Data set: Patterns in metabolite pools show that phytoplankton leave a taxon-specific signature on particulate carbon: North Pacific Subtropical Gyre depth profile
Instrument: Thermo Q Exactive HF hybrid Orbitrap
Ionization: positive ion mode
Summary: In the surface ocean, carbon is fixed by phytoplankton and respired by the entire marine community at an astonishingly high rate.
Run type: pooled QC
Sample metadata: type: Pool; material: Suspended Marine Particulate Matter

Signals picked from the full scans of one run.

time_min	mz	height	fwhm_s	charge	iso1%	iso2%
0.73	132.102	1.2e7	3	1	7	-
0.73	135.048	1.0e7	3	1	5	4
0.73	104.107	4.3e6	2	1	4	-
0.73	98.058	4.0e6	2	-	-	-
0.73	288.922	1.3e6	2	-	-	-
0.73	362.927	1.2e6	2	-	-	-
0.73	220.935	1.1e6	2	-	-	-
0.73	100.025	1.0e6	11	1	15	24
0.73	166.084	1.0e6	2	-	-	-
0.73	193.155	5.9e5	2	-	-	-
0.73	365.106	5.6e5	3	-	-	-
0.73	193.053	5.6e5	2	-	-	-
0.73	408.920	4.8e5	1	-	-	-
0.73	414.868	3.5e5	1	-	-	-
0.73	277.090	3.3e5	3	-	-	-
0.73	179.074	8.8e6	2	1	6	4
0.73	123.041	7.2e6	10	-	-	-
0.73	257.147	4.7e6	2	1	10	-
0.73	162.113	3.7e6	3	1	7	-
0.73	176.128	2.6e6	2	1	9	-
0.73	236.149	1.5e6	3	-	-	-
0.73	141.051	1.1e6	11	-	-	-
0.73	97.992	1.1e6	9	-	-	-
0.73	117.055	9.5e5	2	-	-	-
0.73	164.067	8.9e5	10	1	13	16
0.73	190.108	6.0e5	4	-	-	-
0.73	121.068	4.7e5	2	-	-	-
0.73	139.018	3.8e5	9	-	-	-
0.73	175.119	3.6e5	2	-	-	-
0.73	242.000	3.4e5	3	-	-	-
0.74	118.087	3.3e7	3	1	5	-
0.74	144.102	6.6e6	6	1	7	-
0.74	125.987	2.9e6	9	-	-	-
0.74	143.997	1.0e6	11	-	-	-
0.74	252.144	8.6e5	2	-	-	-
0.74	143.082	8.1e5	3	-	-	-
0.74	116.071	8.1e5	2	-	-	-
0.74	165.058	6.3e5	3	-	-	-
0.74	126.137	4.4e5	2	-	-	-
0.74	148.061	3.8e5	3	-	-	-
0.74	167.013	2.3e6	9	1	5	-
0.74	245.114	8.8e5	4	1	9	-
0.74	160.097	6.8e5	3	-	-	-
0.74	347.145	6.6e5	2	-	-	-
0.74	147.048	4.5e5	3	-	-	-
0.75	146.118	4.7e6	3	1	7	-
0.75	215.016	7.9e5	2	-	-	-
0.75	189.124	5.3e5	4	-	-	-
0.75	236.998	5.3e5	2	-	-	-
0.75	307.084	4.2e5	1	-	-	-
0.75	151.144	1.8e7	2	1	6	-
0.76	164.921	1.4e6	10	-	-	-
0.76	246.098	1.2e6	1	-	-	-
0.76	112.051	1.1e6	2	-	-	-
0.76	268.079	5.2e5	2	-	-	-
0.76	175.108	3.6e5	4	-	-	-
0.77	124.087	7.5e5	7	-	-	-
0.77	254.987	4.4e5	8	-	-	-
0.77	291.105	3.4e5	4	-	-	-
0.77	106.087	3.9e5	2	-	-	-
0.78	130.050	5.6e5	2	-	-	-
0.78	100.076	5.5e5	3	-	-	-
0.78	99.092	5.0e5	3	-	-	-
0.78	329.135	4.6e5	2	-	-	-
0.78	113.071	4.4e5	4	-	-	-
0.78	102.092	3.7e5	4	-	-	-
0.78	169.072	3.7e5	2	-	-	-
0.78	104.071	3.6e5	3	-	-	-
0.78	129.103	3.6e5	3	-	-	-
0.78	117.103	2.8e6	2	1	5	-
0.78	118.123	1.5e6	2	1	5	-
0.78	125.038	1.3e6	10	1	4	-
0.78	111.092	1.2e6	6	1	5	-
0.78	124.041	9.5e5	8	-	-	-
0.78	97.077	7.9e5	4	-	-	-
0.78	115.087	7.1e5	4	-	-	-
0.78	128.119	4.4e5	4	-	-	-
0.79	141.007	1.8e6	6	1	4	42
0.79	182.033	8.7e5	5	1	11	38
0.79	159.017	8.4e5	6	-	-	-
0.79	117.991	6.0e5	6	1	9	32
0.79	152.071	6.0e5	3	-	-	-
0.79	353.056	1.9e6	2	1	10	-
0.79	348.071	1.3e6	2	1	9	-
0.79	375.038	9.8e5	2	1	12	-
0.79	370.053	7.0e5	2	1	13	-
0.79	204.123	5.0e5	3	-	-	-
0.79	133.099	4.4e5	2	-	-	-
0.79	397.020	4.4e5	2	-	-	-
0.79	161.014	3.6e5	6	-	-	-
0.80	155.082	3.3e6	5	1	7	-
0.80	160.133	3.0e6	2	1	7	-
0.80	158.118	3.5e5	5	-	-	-
0.82	138.055	8.0e6	6	1	8	-
0.83	124.042	7.3e5	4	-	-	-
0.83	201.124	6.6e5	2	1	10	-
0.83	157.097	5.9e5	7	1	6	-
0.84	347.145	3.9e5	3	1	15	-
0.84	182.033	3.7e5	2	-	-	-
0.85	357.166	8.5e5	2	1	17	-
0.85	101.072	8.4e5	8	-	-	-
0.85	189.005	5.9e5	2	-	-	-
0.85	186.055	4.4e5	2	1	13	-
0.85	247.129	3.6e5	2	-	-	-
0.85	227.082	3.5e5	2	-	-	-
0.85	204.066	3.5e5	2	-	-	-
0.85	126.103	8.4e5	6	1	6	-
0.85	98.072	4.9e5	7	-	-	-
0.85	180.073	4.1e5	11	-	-	-
0.85	140.082	4.0e5	8	-	-	-
0.87	170.118	7.3e5	2	1	8	-
0.89	246.098	7.5e5	2	-	-	-
0.89	160.133	3.1e6	2	1	9	-
0.89	193.090	2.3e6	2	1	7	-
0.89	153.074	2.0e6	1	1	5	-
0.89	303.155	1.5e6	1	1	11	-
0.89	171.085	1.2e6	1	1	7	-
0.89	112.051	9.1e5	1	-	-	-
0.89	131.071	7.1e5	2	-	-	-
0.89	204.123	7.0e5	2	-	-	-
0.89	228.135	4.3e5	1	-	-	-
0.90	124.040	3.1e6	2	1	5	-
0.90	166.086	1.6e6	2	1	8	-
0.90	158.118	5.6e5	2	-	-	-
0.90	307.084	5.1e5	1	2	23	-
0.90	348.071	3.8e5	2	-	-	-
0.90	132.102	2.0e6	2	1	6	-
0.90	158.154	2.0e6	1	1	9	-
0.90	139.050	5.9e5	1	-	-	-
0.91	136.062	6.7e6	2	1	5	-
0.91	214.065	5.9e5	2	-	-	-
0.91	202.180	4.6e5	2	-	-	-
0.92	152.057	2.9e7	2	1	5	-
0.92	174.039	3.5e6	2	1	6	-
0.92	153.054	5.4e5	2	-	-	-
0.93	173.079	6.8e6	2	1	6	-
0.93	124.041	5.7e5	3	-	-	-
0.93	196.021	4.7e5	2	-	-	-
0.93	169.036	4.5e5	2	-	-	-
0.93	164.067	4.5e5	17	1	7	-
0.93	285.145	6.2e5	2	1	13	-
0.94	167.013	9.7e5	18	-	-	-
0.94	233.100	2.4e6	2	1	9	-
0.94	215.090	9.2e5	3	-	-	-
0.95	416.178	5.7e5	2	1	17	-
0.95	123.056	5.3e5	2	-	-	-
0.95	124.041	5.2e5	14	-	-	-
0.97	317.135	3.3e5	2	1	13	-
0.97	180.102	4.0e6	2	1	11	-
0.98	182.081	2.6e6	2	1	9	-
0.98	136.076	1.0e6	2	1	8	-
0.98	165.055	7.2e5	2	1	8	-
0.98	123.044	4.6e5	2	-	-	-
1.00	357.166	7.4e5	3	1	17	-
1.00	172.957	4.9e5	15	-	-	-
1.02	121.040	7.2e5	2	1	5	-
1.02	139.050	3.9e5	2	-	-	-
1.02	260.113	4.5e5	2	1	11	-
1.04	273.090	3.8e5	2	1	11	-
1.04	268.104	5.7e6	2	1	11	-
1.04	136.062	1.0e6	2	1	6	-
1.05	113.964	1.6e6	219	1	2	-
1.06	231.084	1.0e6	3	1	7	66
1.06	217.105	7.1e7	2	1	9	1
1.06	195.123	1.1e7	2	1	8	1
1.06	240.181	4.2e6	2	1	10	-
1.06	168.052	4.7e5	2	-	-	-
1.06	133.086	3.9e5	2	-	-	-
1.07	137.046	1.6e6	2	1	5	-
1.08	391.285	7.1e5	220	-	-	-
1.08	116.071	1.8e6	2	1	5	-
1.08	228.069	5.9e5	179	1	11	-
1.08	182.985	5.0e5	270	-	-	-
1.08	141.959	3.4e5	25	-	-	-
1.09	157.084	4.0e5	3	1	6	-
1.09	153.074	3.4e5	2	-	-	-
1.10	152.057	4.5e5	2	-	-	-
1.10	284.099	4.1e5	2	1	14	-
1.10	164.057	9.8e5	2	1	6	-
1.12	174.137	3.4e5	3	1	8	-
1.13	120.081	3.9e6	2	1	8	-
1.13	166.086	3.3e6	2	1	9	-
1.13	103.055	3.7e5	2	1	8	-
1.16	285.145	2.1e6	4	1	13	-
1.18	252.109	4.0e5	3	1	12	-
1.19	182.067	4.1e5	2	1	5	-
1.25	194.118	4.5e5	4	-	-	-
1.28	99.081	5.3e5	4	1	6	-
1.29	245.100	5.0e5	4	1	9	-
1.31	261.131	1.2e6	3	1	10	-
1.31	239.149	4.9e5	3	1	10	-
1.32	152.057	5.5e5	3	-	-	-
1.35	116.017	5.1e5	3	1	3	-
1.37	125.071	3.5e5	5	1	6	-
1.42	239.176	4.1e5	3	1	11	-
1.62	114.092	2.0e6	6	1	6	-
1.63	289.126	4.8e6	4	1	12	1
1.63	312.202	1.8e6	4	1	14	-
1.63	267.144	1.4e6	4	1	11	-
1.63	284.171	6.6e5	4	1	11	-
1.63	249.134	6.1e5	3	1	10	-
1.70	102.092	4.8e5	7	1	6	-
1.93	188.071	1.4e6	3	1	11	-
1.93	205.097	8.6e5	3	1	10	-
1.98	149.023	8.3e5	5	1	8	-
2.36	148.106	6.5e6	3	1	1	-
2.36	149.109	7.0e5	3	1	4	-
2.36	165.133	5.7e5	3	1	4	-
2.36	147.100	4.8e5	3	-	-	-
2.44	136.062	4.9e5	1	-	-	-
2.88	179.093	4.3e5	170	1	9	-
2.96	127.039	5.7e5	1	-	-	-
2.96	136.062	5.2e5	1	-	-	-
2.96	99.045	3.6e5	3	-	-	-
2.97	271.115	4.6e5	4	1	13	-
3.14	214.090	3.8e7	160	1	11	5
3.14	158.027	3.4e6	163	1	6	4
3.14	141.001	2.0e6	163	-	-	-
3.15	163.133	3.8e5	23	1	9	-
3.16	95.050	1.9e6	161	1	6	-
3.19	131.082	2.0e6	159	-	-	-
3.19	98.072	7.6e5	189	-	-	-
3.19	103.087	5.5e5	171	-	-	-
3.19	147.077	5.4e5	144	-	-	-
3.19	129.066	4.7e5	171	-	-	-
3.19	114.067	3.6e5	180	-	-	-
3.23	140.082	5.9e5	198	1	7	-
3.23	117.066	3.4e5	176	-	-	-
3.24	142.098	4.3e5	185	1	7	-
3.24	119.082	4.0e5	182	1	6	-
3.25	101.071	1.2e6	200	1	4	-
3.29	99.056	5.4e5	198	-	-	-
3.42	111.092	1.2e6	198	-	-	-
3.42	124.087	7.6e5	204	-	-	-
3.42	109.076	3.9e5	195	-	-	-
3.52	126.103	1.3e6	201	-	-	-
3.55	151.035	6.9e5	2	1	11	13
3.64	97.077	4.5e5	212	-	-	-
3.74	128.118	4.1e5	181	-	-	-
3.81	123.041	1.2e6	19	1	4	15
3.81	151.035	9.7e5	2	1	4	15
4.24	383.153	1.0e6	3	1	11	3
4.25	460.276	5.0e5	2	1	20	-
4.59	343.137	2.0e6	3	1	15	2
4.59	338.181	1.9e6	3	1	16	2
4.59	366.213	6.7e5	3	1	17	-
4.59	321.155	3.5e5	2	1	15	-
4.82	111.044	4.4e6	2	-	-	-
4.82	127.039	4.2e6	2	-	-	-
4.82	113.060	2.3e6	2	-	-	-
4.82	136.062	1.6e6	1	1	4	-
4.82	99.045	1.6e6	2	-	-	-
4.82	130.086	1.5e6	2	-	-	-
4.82	110.061	1.4e6	2	-	-	-
4.82	126.055	6.7e5	2	-	-	-
4.82	141.047	5.7e5	1	-	-	-
4.82	100.076	5.6e5	2	-	-	-
4.82	112.076	4.9e5	2	-	-	-
4.82	115.039	3.9e5	2	-	-	-
4.82	109.029	3.8e5	2	-	-	-
4.82	96.045	3.4e5	2	-	-	-
4.96	181.102	1.3e6	4	1	10	2
4.96	135.097	5.3e5	5	1	13	-
4.96	134.090	4.2e5	4	1	9	10
5.02	532.297	3.6e5	3	1	21	4
5.11	136.062	6.1e5	2	1	4	-
5.27	127.039	6.7e5	2	-	-	-
5.80	127.039	1.3e6	2	1	6	-
5.85	127.039	8.1e5	2	1	5	-
5.98	191.070	6.7e5	3	1	10	-
6.11	200.147	6.0e5	74	-	-	-
6.11	136.062	3.4e5	3	1	5	-
6.14	199.988	3.6e5	153	1	5	-
6.14	111.021	3.4e5	12	-	-	-
6.53	586.308	4.2e5	3	1	26	6
6.67	199.988	3.6e5	17	-	-	-
6.90	136.062	4.1e5	2	-	-	-
7.34	123.041	3.7e6	1	1	6	17
7.34	139.018	2.0e6	369	-	-	-
7.34	164.067	1.7e6	1	1	5	17
7.34	97.992	1.0e6	407	-	-	-
7.34	151.035	8.9e5	2	1	11	14
7.34	124.041	5.0e5	2	-	-	-
7.39	111.021	1.4e6	2	-	-	-
7.39	171.993	8.1e5	3	1	3	-
7.39	169.977	6.8e5	4	1	2	-
7.39	139.988	6.2e5	2	-	-	-
7.39	156.991	6.2e5	2	-	-	-
7.39	112.018	4.9e5	2	-	-	-
7.39	303.884	4.3e5	2	-	-	-
7.40	123.041	1.5e6	2	1	13	16
7.40	164.067	7.1e5	2	1	5	15
7.40	199.988	5.3e5	8	1	5	-
7.40	151.035	4.9e5	2	1	11	12
7.74	188.062	9.0e5	5	2	17	-
7.78	136.062	3.5e5	2	-	-	-
7.94	226.180	8.1e5	3	1	13	-
7.94	244.191	4.5e5	3	1	12	-
8.12	111.040	5.2e5	227	-	-	-
8.26	136.062	3.7e5	2	1	4	2
8.26	225.196	3.4e5	21	1	14	-
8.30	98.513	3.8e5	520	-	-	-
8.32	182.136	5.1e5	71	-	-	-
8.77	195.102	6.6e5	4	1	10	-
8.77	167.070	3.6e5	4	1	8	-
8.94	136.062	3.7e5	3	1	5	-
8.96	314.185	3.9e5	3	1	21	5
9.04	274.274	9.2e5	4	1	17	1
9.12	376.260	4.7e5	3	1	23	3
9.21	295.191	3.4e5	3	1	16	-
9.74	102.034	4.1e6	313	-	-	-
9.74	122.547	1.8e6	337	-	-	-
9.74	167.013	1.6e6	411	1	5	-
9.74	111.021	8.8e5	2	-	-	-
9.74	109.522	4.2e5	282	-	-	-
9.74	151.035	4.2e5	2	1	9	11
9.74	102.536	3.7e5	300	-	-	-
9.74	112.018	3.4e5	2	-	-	-
9.83	111.021	3.9e5	3	-	-	-
9.83	199.988	3.9e5	2	-	-	-
9.86	154.990	3.2e6	540	-	-	-
9.86	196.017	4.2e5	368	-	-	-
9.92	110.020	2.9e6	461	1	0	-
9.92	111.021	3.9e5	7	-	-	-
10.10	269.211	9.8e5	3	1	15	1
10.10	155.107	4.7e5	3	1	9	-
10.20	325.238	3.6e5	3	1	19	-
10.45	242.284	1.5e6	24	1	17	1
10.49	235.169	5.7e5	3	1	15	1
10.66	163.075	4.6e5	7	1	10	-
10.67	349.162	6.2e5	6	1	21	2
10.95	313.144	9.5e5	3	1	22	2
10.95	149.023	9.2e5	4	1	8	-
11.13	242.284	9.5e6	4	1	17	1
11.18	127.039	6.0e5	2	-	-	-
11.18	136.062	5.7e5	2	1	5	-
11.70	270.279	3.2e6	3	1	18	1
11.90	409.314	4.7e5	3	1	23	3
13.10	338.342	9.7e5	3	1	23	3
13.11	118.065	4.8e6	24	1	9	-
13.11	171.149	6.6e5	15	1	9	-
13.22	194.118	3.8e5	750	-	-	-
14.18	435.411	3.4e5	3	1	22	8
14.44	537.536	8.3e5	5	1	35	6
14.80	565.567	7.6e5	6	1	38	7
14.92	663.454	4.4e5	3	1	45	10
17.66	110.020	5.8e5	30	-	-	-
